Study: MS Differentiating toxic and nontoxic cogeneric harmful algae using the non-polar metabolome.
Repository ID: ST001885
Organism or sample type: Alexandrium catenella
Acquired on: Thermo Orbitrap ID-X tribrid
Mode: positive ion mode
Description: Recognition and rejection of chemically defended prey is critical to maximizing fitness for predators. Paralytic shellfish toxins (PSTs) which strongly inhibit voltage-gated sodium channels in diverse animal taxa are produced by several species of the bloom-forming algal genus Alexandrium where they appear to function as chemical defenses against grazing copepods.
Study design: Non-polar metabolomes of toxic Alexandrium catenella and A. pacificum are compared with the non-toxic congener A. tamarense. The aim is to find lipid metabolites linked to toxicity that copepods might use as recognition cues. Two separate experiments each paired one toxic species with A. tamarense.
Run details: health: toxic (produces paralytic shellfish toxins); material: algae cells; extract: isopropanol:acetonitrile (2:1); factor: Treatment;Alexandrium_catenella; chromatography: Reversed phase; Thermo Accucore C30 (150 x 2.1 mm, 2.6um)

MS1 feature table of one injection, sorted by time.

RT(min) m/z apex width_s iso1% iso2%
7.09 696.614 4.2e5 4 - -
7.09 1028.791 4.0e5 4 - -
7.10 1200.938 4.1e6 4 79 34
7.10 1155.327 2.2e6 4 79 60
7.10 938.781 1.7e6 9 83 24
7.10 888.729 9.5e5 3 68 -
7.10 964.794 9.0e5 7 72 -
7.10 958.807 6.8e5 3 66 -
7.10 760.645 6.7e5 3 51 -
7.10 932.792 5.5e5 3 - -
7.10 1169.342 5.1e5 3 99 87
7.10 943.737 4.7e5 3 81 -
7.10 914.693 4.4e5 6 - -
7.10 1156.347 4.2e5 2 - -
7.10 824.713 3.5e5 4 - -
7.11 536.577 1.8e6 4 36 -
7.11 990.797 1.4e6 4 98 -
7.11 623.681 9.8e5 3 34 -
7.11 811.664 4.9e5 7 - -
7.11 413.266 4.0e5 3 - -
7.12 1082.817 2.9e6 3 68 28
7.12 1017.694 2.5e6 2 65 17
7.12 943.679 2.4e6 2 66 21
7.12 642.603 2.2e6 2 44 -
7.12 966.755 1.7e6 2 66 23
7.12 1096.833 1.5e6 3 94 40
7.12 1040.770 1.3e6 3 73 -
7.12 647.559 5.8e5 2 - -
7.12 917.663 4.8e5 3 - -
7.12 910.719 4.5e5 4 - -
7.12 914.173 4.4e5 5 - -
7.12 846.755 4.3e5 2 - -
7.12 734.630 4.2e5 4 - -
7.13 1008.802 3.3e6 3 73 22
7.13 904.760 2.7e6 3 44 71
7.13 1022.817 2.3e6 3 68 31
7.13 885.716 2.3e6 3 - -
7.13 993.694 2.0e6 2 71 -
7.13 1072.833 1.9e6 3 70 -
7.13 859.700 1.6e6 3 - -
